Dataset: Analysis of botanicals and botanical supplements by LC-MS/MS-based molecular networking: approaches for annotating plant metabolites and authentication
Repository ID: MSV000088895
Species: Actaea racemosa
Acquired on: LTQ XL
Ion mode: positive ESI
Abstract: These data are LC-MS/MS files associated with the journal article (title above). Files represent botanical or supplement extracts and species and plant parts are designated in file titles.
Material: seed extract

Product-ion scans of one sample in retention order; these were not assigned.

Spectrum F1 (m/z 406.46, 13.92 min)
398.09 <84> 397.44 <19> 393.43 <5> 389.13 <69> 388.31 <47> 378.13 <37>
377.31 <15> 373.17 <18> 370.53 <25> 364.88 <8> 363.29 <98> 361.82 <56>
360.34 <31> 353.09 <7> 352.46 <19> 349.22 <100> 348.16 <39> 347.18 <30>
342.36 <8> 324.89 <8> 324.20 <10> 317.44 <12> 304.12 <10> 287.43 <42>
277.21 <21> 245.12 <30> 244.22 <7> 243.18 <13> 241.20 <15> 236.99 <4>
223.94 <35> 204.96 <6> 201.15 <6> 185.15 <16> 157.13 <4> 139.96 <5>

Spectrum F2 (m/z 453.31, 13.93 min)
435.30 <42> 431.94 <3> 426.25 <8> 425.16 <100> 409.13 <3> 399.27 <2>
393.38 <8> 391.37 <7> 382.31 <3> 363.07 <5> 351.35 <3> 347.15 <5>
325.24 <3> 301.25 <5> 291.18 <93> 287.30 <3> 277.39 <4> 273.18 <15>
247.27 <13> 229.03 <6> 218.47 <3> 216.96 <4> 203.03 <4> 201.01 <5>
185.04 <2> 163.05 <5>

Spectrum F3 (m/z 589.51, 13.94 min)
589.46 <7> 571.56 <48> 561.73 <5> 560.79 <8> 553.33 <22> 551.28 <21>
545.49 <23> 543.20 <100> 531.36 <21> 529.21 <28> 527.18 <36> 499.29 <6>
483.34 <5> 482.65 <11> 429.24 <8> 427.26 <93> 426.41 <23> 423.41 <6>
422.80 <7> 415.22 <6> 411.56 <6> 409.34 <29> 404.11 <18> 399.75 <5>
395.28 <5> 383.31 <8> 371.30 <15> 367.45 <5> 363.24 <5> 357.49 <5>
347.99 <6> 347.37 <5> 337.46 <9> 325.13 <13> 271.07 <8> 247.22 <5>

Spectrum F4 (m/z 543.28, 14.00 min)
537.38 <3> 534.19 <7> 528.29 <13> 525.48 <27> 521.28 <5> 507.60 <7>
505.49 <5> 504.15 <4> 502.27 <53> 495.56 <4> 483.52 <8> 481.53 <9>
480.15 <4> 471.28 <3> 425.48 <3> 411.61 <3> 410.42 <3> 381.34 <11>
380.61 <5> 363.08 <39> 351.24 <5> 347.33 <15> 309.24 <100> 295.11 <3>
274.46 <3> 184.93 <32>

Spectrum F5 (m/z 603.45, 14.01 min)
588.41 <5> 586.01 <2> 585.32 <6> 573.43 <6> 572.44 <20> 559.57 <3>
557.31 <3> 545.32 <19> 543.45 <58> 471.55 <2> 442.36 <5> 441.20 <100>
439.66 <3> 425.60 <4> 423.13 <3> 363.27 <3> 339.03 <5> 317.13 <4>
309.27 <12> 279.35 <2> 185.08 <7>

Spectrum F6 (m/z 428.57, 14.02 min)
419.19 <10> 416.28 <12> 414.30 <12> 411.53 <100> 410.43 <99> 396.21 <9>
387.21 <29> 386.42 <40> 378.44 <22> 374.28 <20> 371.30 <14> 370.47 <29>
369.45 <27> 362.06 <10> 360.89 <10> 350.44 <10> 348.32 <47> 341.17 <88>
325.17 <9> 317.36 <19> 316.18 <24> 315.28 <20> 313.56 <12> 311.08 <29>
310.24 <14> 293.30 <22> 291.21 <23> 278.29 <16> 273.00 <9> 267.35 <16>
266.27 <29> 248.15 <31> 203.05 <13> 186.00 <23> 185.13 <33> 148.92 <10>

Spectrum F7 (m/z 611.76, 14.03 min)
611.56 <10> 594.41 <7> 593.29 <17> 583.55 <5> 582.56 <4> 580.36 <5>
579.24 <11> 576.34 <5> 575.31 <100> 568.65 <14> 566.60 <11> 565.26 <26>
553.42 <25> 552.48 <5> 551.80 <6> 550.41 <17> 548.99 <4> 543.48 <59>
539.32 <4> 527.38 <15> 524.66 <5> 523.52 <5> 497.60 <12> 492.65 <10>
482.38 <5> 473.33 <32> 472.05 <11> 449.22 <65> 415.25 <6> 377.16 <8>
357.27 <5> 356.33 <11> 341.04 <8> 283.38 <12> 252.97 <5> 189.04 <11>

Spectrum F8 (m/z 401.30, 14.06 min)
383.26 <100> 373.28 <5> 371.43 <6> 369.13 <12> 351.34 <14> 339.32 <3>
331.33 <4> 330.28 <6> 323.33 <5> 319.24 <2> 247.14 <7> 219.02 <3>
217.04 <6> 207.02 <2> 205.09 <3> 166.99 <13>

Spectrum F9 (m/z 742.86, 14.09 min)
742.68 <100> 733.52 <8> 724.79 <25> 714.69 <12> 713.78 <10> 707.73 <45>
707.07 <85> 699.52 <83> 698.53 <66> 697.17 <13> 685.49 <15> 684.57 <11>
681.96 <8> 675.11 <16> 655.60 <48> 652.47 <19> 638.64 <22> 636.35 <9>
625.31 <24> 622.45 <15> 587.04 <11> 581.29 <20> 563.27 <11> 559.56 <12>
558.51 <45> 536.94 <15> 528.47 <8> 516.35 <13> 495.22 <16> 488.08 <33>
448.99 <8> 381.17 <16> 347.38 <39> 288.34 <47> 287.18 <20> 286.56 <9>

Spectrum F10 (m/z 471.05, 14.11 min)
470.68 <3> 453.32 <21> 452.24 <2> 449.46 <3> 443.23 <5> 441.42 <5>
435.45 <3> 429.50 <3> 427.56 <4> 423.34 <2> 413.29 <11> 411.44 <2>
409.50 <5> 401.33 <3> 369.39 <5> 345.23 <16> 327.55 <4> 309.08 <100>
295.17 <35> 283.18 <2> 277.22 <10> 216.97 <2> 205.12 <11> 199.09 <24>
185.00 <62>

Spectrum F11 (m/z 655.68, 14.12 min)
637.47 <3> 619.14 <2> 612.56 <3> 609.46 <3> 597.58 <2> 583.20 <2>
535.39 <6> 493.13 <3> 475.15 <29> 474.54 <4> 446.97 <5> 437.26 <2>
431.22 <12> 403.22 <100> 240.97 <2>

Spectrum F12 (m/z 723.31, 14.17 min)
723.50 <3> 705.65 <30> 705.00 <10> 693.54 <2> 687.21 <7> 675.60 <4>
655.30 <8> 626.85 <3> 607.29 <3> 603.52 <3> 561.43 <7> 560.63 <3>
557.25 <2> 555.06 <3> 544.38 <5> 543.34 <15> 527.32 <61> 525.38 <17>
515.07 <12> 513.25 <100> 499.53 <3> 497.41 <5> 471.32 <13> 425.24 <5>
399.38 <35> 365.14 <11> 347.41 <4>

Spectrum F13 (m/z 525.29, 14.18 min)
525.52 <30> 516.65 <5> 515.82 <13> 507.59 <24> 489.06 <9> 483.86 <24>
481.42 <4> 479.15 <3> 473.07 <3> 467.35 <6> 465.65 <4> 453.40 <2>
449.05 <2> 348.14 <8> 347.23 <100> 321.24 <4> 305.45 <2> 201.04 <10>

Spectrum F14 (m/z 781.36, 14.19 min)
763.69 <13> 762.59 <4> 745.63 <7> 744.99 <6> 737.39 <4> 736.67 <2>
723.56 <43> 527.38 <12> 509.26 <23> 487.39 <7> 479.30 <100> 461.38 <3>
335.25 <4> 317.09 <2>

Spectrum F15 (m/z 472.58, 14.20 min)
463.01 <4> 454.32 <13> 451.39 <2> 445.39 <4> 444.36 <5> 436.29 <12>
428.38 <7> 414.52 <12> 413.90 <5> 412.45 <6> 397.26 <2> 362.63 <4>
361.13 <100> 355.02 <2> 352.28 <5> 311.26 <8> 310.14 <20> 308.99 <5>
302.42 <3> 299.39 <2> 296.17 <3> 294.65 <3> 278.19 <6> 247.22 <3>
206.02 <4> 205.23 <2> 199.07 <4> 186.02 <12> 184.93 <16> 176.96 <2>
139.94 <2>

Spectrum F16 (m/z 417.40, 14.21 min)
399.25 <53> 387.27 <27> 367.19 <100> 355.34 <6> 263.17 <9> 233.02 <3>
221.10 <6> 210.22 <3> 209.16 <7> 193.11 <5> 192.06 <8> 190.95 <10>
181.11 <2> 167.04 <3> 161.12 <3>

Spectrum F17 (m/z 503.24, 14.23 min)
494.15 <2> 485.52 <9> 484.86 <8> 467.42 <7> 402.92 <2> 401.11 <4>
351.42 <3> 349.44 <2> 341.23 <6> 325.19 <71> 323.25 <5> 307.09 <11>
297.10 <3> 281.09 <7> 180.96 <35> 178.87 <7> 162.97 <100> 144.87 <4>

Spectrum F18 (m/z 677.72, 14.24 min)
668.72 <3> 660.66 <10> 659.56 <21> 655.87 <4> 641.02 <13> 639.28 <6>
631.41 <7> 619.52 <5> 617.70 <100> 613.43 <2> 599.56 <3> 561.17 <3>
527.30 <4> 509.56 <11> 508.90 <2> 491.42 <5> 467.48 <6> 449.50 <13>
431.49 <17> 427.53 <3> 421.45 <7> 419.22 <3> 413.62 <3> 405.43 <3>
393.36 <4> 371.19 <3> 365.27 <3> 331.35 <4> 327.27 <3> 307.52 <8>
291.34 <2> 287.22 <4> 273.22 <3> 267.26 <6>

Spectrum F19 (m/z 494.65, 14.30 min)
494.44 <15> 488.54 <4> 485.25 <9> 482.40 <3> 480.99 <12> 477.36 <11>
476.71 <2> 475.33 <5> 474.49 <100> 466.28 <11> 464.47 <5> 458.61 <9>
453.23 <4> 451.52 <3> 447.66 <12> 440.40 <3> 437.42 <11> 436.70 <4>
434.49 <5> 432.97 <4> 430.45 <2> 426.31 <2> 423.77 <4> 409.14 <3>
407.62 <5> 405.54 <2> 398.40 <5> 396.76 <5> 393.51 <2> 378.65 <3>
375.18 <12> 356.59 <7> 355.26 <5> 333.42 <9> 332.43 <12> 242.76 <4>

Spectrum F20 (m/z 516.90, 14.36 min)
516.53 <100> 507.33 <9> 499.35 <29> 498.26 <20> 489.29 <10> 487.41 <9>
486.48 <5> 485.33 <8> 481.42 <23> 478.33 <8> 470.47 <13> 469.57 <17>
467.20 <10> 459.04 <23> 448.92 <8> 442.38 <5> 439.23 <4> 410.48 <11>
393.32 <30> 379.42 <7> 375.53 <12> 373.07 <13> 363.50 <8> 355.20 <12>
354.34 <20> 339.21 <13> 329.16 <4> 321.47 <5> 310.29 <8> 298.46 <5>
279.01 <12> 275.38 <7> 265.31 <10> 211.34 <7> 199.24 <6> 177.18 <6>

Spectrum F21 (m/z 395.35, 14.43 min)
395.37 <30> 386.46 <8> 380.01 <3> 377.42 <72> 371.16 <6> 364.81 <4>
360.35 <3> 359.53 <11> 351.50 <7> 350.89 <3> 348.74 <6> 345.63 <5>
343.29 <9> 337.84 <4> 337.13 <5> 333.40 <8> 330.10 <3> 329.10 <6>
322.04 <6> 321.42 <9> 286.43 <3> 285.26 <4> 276.99 <7> 275.23 <4>
263.10 <6> 251.31 <10> 246.20 <5> 238.96 <4> 233.22 <24> 227.20 <3>
214.98 <3> 202.94 <100> 185.22 <5> 175.08 <3> 144.82 <3> 134.19 <3>

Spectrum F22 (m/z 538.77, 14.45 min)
538.58 <20> 530.21 <6> 526.45 <4> 523.60 <3> 521.63 <14> 521.00 <14>
520.13 <9> 518.50 <100> 509.49 <18> 508.29 <5> 503.46 <7> 501.15 <4>
494.30 <6> 493.35 <6> 481.53 <34> 454.37 <3> 453.41 <4> 419.29 <4>
417.28 <3> 399.31 <4> 377.33 <9> 376.50 <6> 363.78 <2> 301.35 <3>
272.12 <2>

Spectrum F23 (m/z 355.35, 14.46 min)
339.28 <4> 337.27 <33> 327.26 <3> 325.25 <2> 323.12 <17> 313.94 <4>
311.40 <3> 309.15 <4> 297.14 <2> 287.22 <4> 285.10 <11> 273.24 <10>
268.12 <3> 267.02 <100> 265.21 <3> 262.96 <3> 231.12 <3> 202.85 <78>
201.01 <91> 193.23 <2> 187.08 <2> 184.87 <4> 179.96 <3> 176.99 <7>

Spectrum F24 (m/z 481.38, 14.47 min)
481.54 <3> 437.38 <12> 408.28 <2> 396.02 <4> 320.23 <7> 319.20 <100>
318.37 <20>

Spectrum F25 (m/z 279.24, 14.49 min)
261.21 <6> 247.15 <100> 229.00 <10> 219.14 <20> 215.02 <74> 211.14 <7>
205.10 <3> 201.09 <15> 191.09 <5> 186.94 <34> 179.04 <3> 177.10 <3>
173.08 <4> 159.04 <5>

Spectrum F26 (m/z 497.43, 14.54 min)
480.22 <8> 479.36 <100> 465.09 <19> 458.11 <17> 456.16 <8> 453.54 <18>
452.91 <12> 447.35 <7> 443.51 <6> 439.01 <43> 435.33 <26> 431.32 <9>
419.55 <10> 417.56 <8> 413.30 <19> 412.12 <15> 409.36 <11> 395.53 <17>
393.51 <11> 380.79 <9> 379.92 <8> 373.26 <32> 371.99 <22> 353.26 <9>
348.49 <14> 343.03 <5> 335.22 <52> 334.08 <12> 319.44 <14> 317.06 <6>
313.79 <7> 311.03 <6> 307.50 <8> 303.02 <7> 291.30 <12> 283.20 <14>

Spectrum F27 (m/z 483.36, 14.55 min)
465.28 <48> 459.80 <5> 447.50 <14> 441.93 <36> 439.36 <4> 429.27 <3>
424.04 <5> 423.11 <12> 411.57 <7> 410.29 <6> 399.29 <5> 398.35 <7>
393.42 <5> 391.56 <3> 387.39 <3> 381.31 <50> 375.04 <4> 339.23 <9>
321.23 <100> 320.23 <48> 319.25 <48> 318.37 <5> 303.19 <4> 302.45 <2>
301.14 <3> 285.45 <4> 267.28 <2> 235.27 <2> 234.21 <3>

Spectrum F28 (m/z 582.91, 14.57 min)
583.30 <27> 582.53 <100> 573.76 <19> 570.92 <12> 565.46 <11> 564.13 <23>
563.21 <20> 562.59 <73> 547.20 <13> 538.51 <17> 525.72 <16> 525.11 <9>
523.43 <9> 522.53 <13> 521.28 <14> 503.27 <11> 501.83 <8> 481.40 <19>
457.59 <19> 451.24 <17> 450.47 <24> 449.37 <10> 420.47 <8> 415.65 <10>
404.68 <11> 381.17 <16> 358.95 <26> 347.13 <14> 345.21 <31> 338.60 <9>
331.27 <11> 288.07 <19> 287.21 <49> 285.18 <8> 265.20 <12> 262.05 <11>

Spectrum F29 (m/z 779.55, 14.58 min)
761.58 <66> 751.57 <2> 743.49 <18> 740.73 <2> 735.59 <44> 733.54 <11>
721.38 <5> 719.50 <4> 717.64 <27> 699.54 <15> 675.59 <6> 657.65 <4>
617.56 <2> 599.38 <2> 561.66 <4> 560.96 <4> 543.61 <4> 525.31 <4>
494.27 <19> 493.27 <100> 475.38 <4> 471.29 <9> 435.25 <2> 391.17 <3>
349.22 <6>

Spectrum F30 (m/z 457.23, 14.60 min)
457.31 <10> 440.36 <3> 439.26 <53> 397.33 <8> 384.28 <4> 383.27 <77>
366.22 <3> 365.27 <100> 340.39 <7> 339.15 <69> 295.08 <97> 283.04 <2>
184.88 <2>

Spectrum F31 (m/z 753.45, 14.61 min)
735.68 <7> 724.43 <4> 723.44 <50> 721.46 <4> 720.31 <2> 709.67 <6>
706.87 <4> 705.53 <8> 691.47 <4> 685.62 <7> 591.48 <4> 573.42 <2>
544.39 <8> 543.44 <13> 527.39 <58> 525.30 <24> 514.22 <6> 513.26 <100>
500.34 <6> 499.23 <7> 471.31 <4> 429.34 <11> 399.31 <2> 347.17 <5>

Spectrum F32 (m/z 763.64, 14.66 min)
745.61 <42> 727.44 <24> 719.61 <33> 717.91 <2> 705.51 <3> 703.68 <100>
701.55 <25> 687.64 <4> 677.71 <6> 677.02 <2> 669.77 <3> 667.39 <4>
659.53 <39> 647.18 <4> 645.91 <2> 641.92 <4> 601.48 <3> 545.62 <4>
531.33 <8> 527.58 <7> 509.46 <13> 491.54 <6> 485.50 <2> 473.43 <5>
467.43 <10> 449.39 <13> 431.50 <17> 421.43 <2> 407.61 <3> 395.16 <2>
389.51 <3> 351.28 <5> 333.18 <5> 255.30 <3> 247.27 <4>

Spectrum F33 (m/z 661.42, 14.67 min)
643.46 <51> 625.31 <10> 617.70 <6> 613.27 <4> 603.62 <5> 601.52 <100>
583.43 <45> 571.22 <5> 565.50 <11> 555.54 <8> 547.40 <3> 545.35 <5>
543.15 <6> 541.42 <3> 529.37 <41> 511.49 <50> 503.49 <3> 499.27 <7>
493.40 <23> 475.62 <4> 469.58 <19> 451.49 <55> 433.47 <43> 423.58 <4>
415.19 <14> 405.54 <5> 397.42 <19> 381.50 <6> 379.43 <39> 377.48 <4>
361.36 <11> 355.45 <6> 351.40 <4> 337.48 <5> 253.17 <4> 223.23 <5>

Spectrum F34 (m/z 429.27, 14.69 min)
419.98 <5> 411.30 <20> 369.25 <28> 367.24 <100> 341.08 <6> 329.16 <3>
327.31 <5> 317.21 <2> 285.29 <9>

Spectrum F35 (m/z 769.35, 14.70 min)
751.52 <4> 750.76 <6> 739.49 <13> 733.38 <3> 607.43 <100> 589.49 <3>
535.47 <19> 505.39 <19> 410.31 <3> 381.28 <4> 365.03 <2> 363.28 <6>
351.11 <6>

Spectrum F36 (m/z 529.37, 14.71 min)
519.90 <5> 511.48 <78> 510.88 <14> 505.78 <7> 493.55 <16> 487.90 <100>
486.91 <15> 483.64 <5> 482.94 <4> 471.68 <4> 469.52 <74> 467.38 <5>
451.49 <93> 446.97 <4> 439.16 <5> 437.72 <5> 433.49 <30> 415.48 <13>
412.86 <6> 409.03 <4> 397.46 <43> 383.44 <4> 381.45 <6> 379.43 <16>
371.16 <4> 369.44 <6> 367.05 <7> 365.31 <9> 361.31 <8> 351.30 <9>
349.26 <8> 348.40 <3> 347.28 <5> 335.19 <16> 317.46 <5> 261.61 <4>

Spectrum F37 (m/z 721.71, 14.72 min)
703.63 <14> 691.63 <2> 685.48 <6> 677.76 <2> 662.69 <4> 661.59 <100>
660.84 <24> 659.51 <5> 643.58 <5> 603.56 <5> 589.72 <4> 467.52 <3>

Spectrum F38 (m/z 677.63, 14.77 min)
668.62 <3> 660.42 <3> 659.50 <68> 649.77 <2> 648.34 <3> 645.47 <2>
641.48 <7> 633.53 <2> 620.76 <3> 619.59 <12> 617.52 <100> 599.64 <2>
581.44 <4> 563.35 <4> 527.48 <4> 515.49 <2> 509.57 <19> 491.46 <5>
467.47 <13> 449.48 <27> 431.43 <16> 413.63 <6> 403.35 <3> 395.45 <3>
393.36 <8> 387.58 <2> 385.28 <2> 375.30 <3> 351.34 <6> 349.11 <2>
339.09 <2> 333.48 <3> 287.21 <2> 265.57 <3>

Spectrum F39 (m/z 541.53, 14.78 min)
524.56 <2> 523.45 <7> 481.48 <9> 480.38 <5> 479.38 <31> 397.58 <2>
361.21 <39> 347.24 <100>

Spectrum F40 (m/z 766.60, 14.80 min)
749.30 <3> 748.57 <100> 730.54 <9> 722.58 <15> 708.46 <8> 706.65 <40>
704.76 <14> 688.67 <45> 670.61 <8> 662.59 <10> 644.74 <6> 634.49 <14>
626.67 <4> 616.63 <9> 548.39 <5> 530.52 <21> 513.55 <3> 512.50 <9>
495.46 <3> 470.52 <4> 464.32 <3> 452.61 <5> 398.36 <2> 362.67 <2>
